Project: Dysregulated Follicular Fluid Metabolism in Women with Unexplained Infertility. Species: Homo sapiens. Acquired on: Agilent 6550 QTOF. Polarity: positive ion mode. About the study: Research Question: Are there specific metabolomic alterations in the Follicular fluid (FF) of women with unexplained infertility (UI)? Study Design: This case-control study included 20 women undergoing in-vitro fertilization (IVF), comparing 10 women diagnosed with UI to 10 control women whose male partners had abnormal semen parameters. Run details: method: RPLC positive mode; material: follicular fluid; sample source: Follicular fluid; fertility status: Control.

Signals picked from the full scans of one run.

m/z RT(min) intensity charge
134.0673 2.61 1.4e3 -
271.2342 2.61 1.2e3 -
124.0376 2.61 1.1e3 -
304.1709 2.61 8.7e2 -
224.1251 2.61 7.7e2 -
200.0886 2.61 5.8e2 -
215.0131 2.61 5.3e2 -
230.1376 2.61 5.1e2 -
310.7552 2.61 5.0e2 -
103.0372 2.61 5.0e2 -
143.1153 2.66 1.1e4 -
263.0260 2.66 3.6e3 1
105.0355 2.66 1.8e3 -
100.0375 2.66 1.2e3 -
316.1729 2.66 1.0e3 -
169.9876 2.66 9.5e2 -
200.0925 2.66 8.0e2 -
198.0930 2.66 7.2e2 -
195.0334 2.66 6.9e2 -
253.1011 2.66 6.7e2 -
275.1567 2.66 6.5e2 -
183.9109 2.66 4.0e2 -
200.1246 2.71 2.4e3 -
190.0298 2.71 1.7e3 -
125.9840 2.71 1.6e3 -
271.1590 2.71 8.6e2 -
197.0293 2.71 8.3e2 -
184.0958 2.71 6.7e2 -
253.0072 2.71 6.4e2 -
181.0925 2.77 3.6e3 -
152.0515 2.77 1.1e3 -
190.9290 2.77 1.1e3 -
251.1570 2.77 9.3e2 -
190.1401 2.77 8.4e2 -
179.0298 2.77 8.1e2 -
316.0094 2.77 7.2e2 -
277.1203 2.77 5.0e2 -
152.0141 2.77 4.8e2 -
237.1450 2.77 4.8e2 -
275.1065 2.84 2.6e3 -
128.0696 2.84 2.4e3 -
187.0085 2.84 1.4e3 -
158.1151 2.89 8.4e3 -
112.1103 2.89 1.8e3 -
246.1834 2.89 1.4e3 -
175.0155 2.89 1.3e3 -
209.1242 2.89 1.2e3 -
262.1606 2.89 1.1e3 -
154.9876 2.89 7.3e2 -
251.1221 2.89 6.7e2 -
178.0262 2.89 6.3e2 -
215.0557 2.89 6.2e2 -
191.9369 2.89 5.4e2 -
165.0286 2.95 9.6e3 -
196.1133 2.95 3.1e3 -
192.9261 2.95 9.3e2 -
157.0511 2.95 8.3e2 -
156.9744 2.95 7.8e2 -
167.0667 2.95 6.5e2 -
216.1552 2.95 5.5e2 -
219.0214 2.95 5.3e2 -
202.9976 2.95 4.8e2 -
133.0411 2.95 4.7e2 -
198.9985 3.01 3.8e3 -
315.0100 3.01 2.4e3 -
199.9975 3.01 1.4e3 -
155.0371 3.01 1.0e3 -
333.0205 3.01 6.9e2 -
355.0631 3.01 5.0e2 -
276.9746 3.05 7.9e2 -
271.1627 3.05 6.8e2 -
369.3465 3.05 5.5e2 -
239.9713 3.05 5.0e2 -
201.0024 3.05 3.6e2 -
124.1169 3.08 9.4e2 -
190.8449 3.08 6.9e2 -
440.3270 3.08 6.5e2 -
329.0257 3.08 5.7e2 -
111.0083 3.08 4.8e2 -
256.8170 3.08 4.6e2 -
302.9075 3.08 4.2e2 -
287.1922 3.15 1.7e3 -
345.2693 3.15 8.7e2 -
139.0364 3.15 6.9e2 -
136.9630 3.15 5.4e2 -
133.9255 3.15 5.2e2 -
158.0171 3.15 4.2e2 -
142.0837 3.20 9.2e3 -
184.1664 3.20 2.9e3 -
172.9867 3.20 1.4e3 -
269.1398 3.20 1.3e3 -
441.3205 3.20 9.3e2 -
224.0662 3.20 6.1e2 -
173.0141 3.20 6.1e2 -
128.9602 3.20 4.8e2 -
116.0102 3.20 3.7e2 -
158.9711 3.24 5.7e3 -
197.0024 3.24 5.0e3 -
113.9621 3.24 3.6e3 -
439.3239 3.24 2.1e3 -
116.9945 3.24 1.4e3 -
145.9640 3.24 8.6e2 -
166.0324 3.24 8.4e2 -
192.8417 3.24 7.3e2 -
259.0832 3.24 4.9e2 -
274.9796 3.27 1.0e3 -
131.9273 3.27 9.7e2 -
136.5634 3.32 2.3e3 -
217.0135 3.32 1.2e3 -
127.1210 3.32 1.1e3 -
198.0017 3.32 9.6e2 -
168.1076 3.32 7.1e2 -
140.0295 3.32 6.1e2 -
250.7998 3.32 5.9e2 -
185.1690 3.32 4.7e2 -
186.1461 3.38 3.3e3 -
141.9565 3.38 1.5e3 -
113.0219 3.38 7.6e2 -
197.0293 3.38 6.9e2 -
273.0099 3.38 6.8e2 -
129.0197 3.43 3.1e3 -
269.1432 3.43 2.1e3 -
211.0914 3.43 6.5e2 -
129.9695 3.43 4.6e2 -
127.5550 3.48 5.4e3 -
132.0427 3.48 9.5e2 -
204.0045 3.48 9.1e2 -
237.0328 3.48 8.8e2 -
150.9403 3.48 8.1e2 -
243.1147 3.48 6.6e2 -
230.1821 3.53 2.0e3 -
144.9940 3.53 1.1e3 -
172.1657 3.53 7.0e2 -
101.0224 3.53 5.1e2 -
241.1397 3.53 3.6e2 -
115.0523 3.59 1.3e4 -
142.0625 3.59 7.5e3 -
160.0733 3.59 3.9e3 -
198.1195 3.59 1.1e3 -
178.0683 3.59 9.6e2 -
268.0017 3.59 7.2e2 -
111.9821 3.59 4.9e2 -
117.0557 3.65 1.5e4 -
143.0707 3.65 1.4e4 -
215.1339 3.65 1.3e3 -
245.1846 3.65 9.6e2 -
165.0631 3.65 8.9e2 -
300.1404 3.65 7.8e2 -
132.8876 3.65 7.1e2 -
258.0399 3.65 6.2e2 -
325.1168 3.65 6.0e2 -
320.1643 3.65 5.0e2 -
136.0627 3.70 1.2e4 -
193.0087 3.70 2.9e3 -
157.0145 3.70 2.1e3 -
109.0389 3.70 1.3e3 -
189.0180 3.70 1.0e3 -
202.0426 3.70 1.0e3 -
239.0484 3.70 9.9e2 -
232.0368 3.70 8.4e2 -
310.7551 3.70 5.9e2 -
184.1002 3.70 5.5e2 -
117.0207 3.76 1.1e3 -
141.9810 3.76 9.1e2 -
196.1298 3.76 7.6e2 -
145.0324 3.76 5.4e2 -
113.1055 3.84 8.4e3 -
248.1078 3.84 4.6e3 -
319.1607 3.84 2.1e3 -
159.1472 3.84 1.3e3 -
149.0210 3.84 1.0e3 -
214.1414 3.84 9.6e2 -
187.0025 3.84 9.3e2 -
252.0868 3.84 8.9e2 -
179.0252 3.84 8.2e2 -
137.1301 3.84 6.7e2 -
112.0456 3.89 1.1e4 -
112.0745 3.89 1.0e4 -
229.0950 3.89 7.5e3 1
107.5426 3.89 3.5e3 -
119.1038 3.89 2.9e3 -
108.0662 3.89 2.8e3 -
151.0371 3.89 2.2e3 -
139.0483 3.89 2.1e3 -
138.0582 3.89 2.1e3 -
178.0858 3.89 2.0e3 -
177.0985 3.89 1.9e3 -
101.0942 3.89 1.8e3 -
150.1098 3.89 1.5e3 -
175.0863 3.89 1.3e3 -
206.0980 3.89 1.3e3 -
145.1305 3.89 1.2e3 -
176.0690 3.89 1.0e3 -
251.1574 3.89 1.0e3 -
104.0688 3.89 8.8e2 -
272.1463 3.89 8.8e2 -
252.1400 3.89 8.6e2 -
256.2596 3.89 7.8e2 -
304.2037 3.89 7.8e2 -
263.0846 3.89 7.6e2 -
